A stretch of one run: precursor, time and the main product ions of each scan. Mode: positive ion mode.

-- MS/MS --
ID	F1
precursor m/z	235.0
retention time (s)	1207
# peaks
[118.5,37]
[153.0,60]
[159.4,42]
[168.9,30]
[171.0,41]
[178.9,32]
[180.0,31]
[182.9,36]
[183.0,40]
[189.0,31]
[192.9,31]
[193.9,35]
[195.0,34]
[198.9,79]
[200.9,52]
[202.0,39]
[204.9,36]
[211.0,34]
[213.0,34]
[216.9,33]
[221.0,40]
[235.0,100]

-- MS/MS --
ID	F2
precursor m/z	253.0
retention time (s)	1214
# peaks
[93.3,15]
[140.0,13]
[156.9,17]
[157.1,14]
[165.0,13]
[179.0,17]
[187.5,15]
[198.9,25]
[199.9,15]
[208.9,14]
[215.9,14]
[216.9,33]
[217.9,17]
[220.4,14]
[222.9,15]
[234.5,14]
[235.0,100]
[235.8,21]
[235.9,32]
[238.9,17]
[239.9,15]
[253.0,21]

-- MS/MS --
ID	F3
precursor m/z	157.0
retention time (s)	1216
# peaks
[98.0,33]
[100.9,18]
[104.5,21]
[107.0,17]
[108.0,18]
[109.0,19]
[116.0,37]
[116.9,10]
[117.0,31]
[125.0,71]
[125.0,13]
[126.0,52]
[126.0,21]
[127.0,21]
[134.0,100]
[134.0,13]
[134.9,12]
[137.4,13]
[138.0,19]
[142.9,12]
[143.0,39]
[145.5,16]

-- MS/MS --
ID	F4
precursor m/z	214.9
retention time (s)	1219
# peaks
[102.7,39]
[103.2,39]
[116.0,49]
[123.0,36]
[126.0,36]
[134.0,100]
[135.0,39]
[141.0,36]
[165.5,54]
[166.9,39]
[175.0,44]
[181.5,47]
[182.5,50]
[183.9,50]
[191.9,46]
[192.0,47]
[192.4,44]
[193.0,41]
[197.0,37]
[200.9,76]
[203.0,39]
[203.5,39]

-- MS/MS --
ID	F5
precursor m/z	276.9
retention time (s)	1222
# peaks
[66.4,34]
[95.5,35]
[134.9,29]
[153.0,29]
[161.0,35]
[164.9,28]
[181.0,52]
[194.1,31]
[198.9,60]
[199.0,49]
[212.0,35]
[212.5,36]
[216.9,41]
[219.4,31]
[228.9,32]
[234.6,28]
[234.9,100]
[253.0,36]
[258.0,71]
[269.9,31]
[274.9,31]
[275.1,28]

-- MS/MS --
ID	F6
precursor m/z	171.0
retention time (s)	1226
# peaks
[57.6,48]
[86.0,41]
[98.0,56]
[109.9,53]
[116.0,44]
[116.9,45]
[125.0,52]
[130.0,84]
[130.0,44]
[134.0,64]
[134.9,100]
[137.5,53]
[139.1,50]
[143.0,43]
[146.0,51]
[149.5,49]
[152.1,40]
[153.0,94]
[154.5,43]
[154.9,43]
[155.0,39]
[171.0,41]

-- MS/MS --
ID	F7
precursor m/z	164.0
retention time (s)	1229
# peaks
[76.6,20]
[98.0,23]
[99.0,22]
[101.0,23]
[111.0,20]
[114.0,27]
[116.0,100]
[121.0,27]
[125.0,23]
[125.5,20]
[126.0,21]
[126.0,22]
[134.0,90]
[139.6,24]
[140.1,22]
[143.0,42]
[144.0,26]
[148.6,39]
[153.0,29]
[155.0,23]
[159.0,22]
[164.0,21]

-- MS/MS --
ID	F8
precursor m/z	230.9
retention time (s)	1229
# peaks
[60.6,47]
[128.6,55]
[131.0,40]
[137.0,36]
[143.0,29]
[145.9,61]
[149.0,37]
[173.3,35]
[178.1,43]
[180.0,39]
[182.9,46]
[185.0,33]
[186.1,39]
[187.5,50]
[191.0,47]
[200.1,37]
[201.0,100]
[204.9,33]
[207.0,48]
[211.4,44]
[212.9,75]
[231.0,39]

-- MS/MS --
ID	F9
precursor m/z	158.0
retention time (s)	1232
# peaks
[99.0,17]
[99.1,20]
[106.0,19]
[106.5,16]
[107.0,18]
[109.5,14]
[116.0,45]
[116.9,15]
[117.0,18]
[119.0,17]
[125.0,100]
[125.1,15]
[134.0,80]
[135.0,31]
[136.0,21]
[136.5,20]
[143.0,54]
[143.5,17]
[144.0,15]
[145.0,17]
[154.5,18]
[158.0,17]

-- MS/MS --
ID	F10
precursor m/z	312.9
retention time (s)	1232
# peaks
[142.8,23]
[211.1,30]
[234.4,30]
[237.0,30]
[244.5,27]
[253.9,26]
[257.6,21]
[257.9,22]
[258.9,36]
[264.9,22]
[271.5,23]
[276.9,34]
[277.9,23]
[278.9,26]
[285.5,23]
[286.4,26]
[291.9,24]
[292.9,22]
[294.9,100]
[297.9,24]
[300.4,30]
[312.9,67]

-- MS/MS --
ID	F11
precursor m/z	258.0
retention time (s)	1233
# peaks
[50.8,36]
[59.1,38]
[116.2,36]
[132.1,42]
[134.0,38]
[178.2,31]
[184.2,32]
[194.0,34]
[195.9,38]
[212.9,53]
[214.9,52]
[216.9,44]
[218.9,31]
[224.9,34]
[230.9,40]
[234.9,100]
[235.5,47]
[236.9,33]
[236.9,50]
[243.9,43]
[251.1,34]
[258.0,34]

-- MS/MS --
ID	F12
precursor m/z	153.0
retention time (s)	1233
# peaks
[107.7,18]
[110.0,14]
[110.0,32]
[111.0,38]
[114.0,29]
[114.1,5]
[116.9,34]
[122.3,5]
[126.0,35]
[128.1,48]
[128.5,38]
[134.0,54]
[134.9,100]
[137.0,27]
[153.0,73]

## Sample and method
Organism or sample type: Mus musculus
Acquired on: maXis
Material: intestine
Study: Autism MIA mouse model 20140808
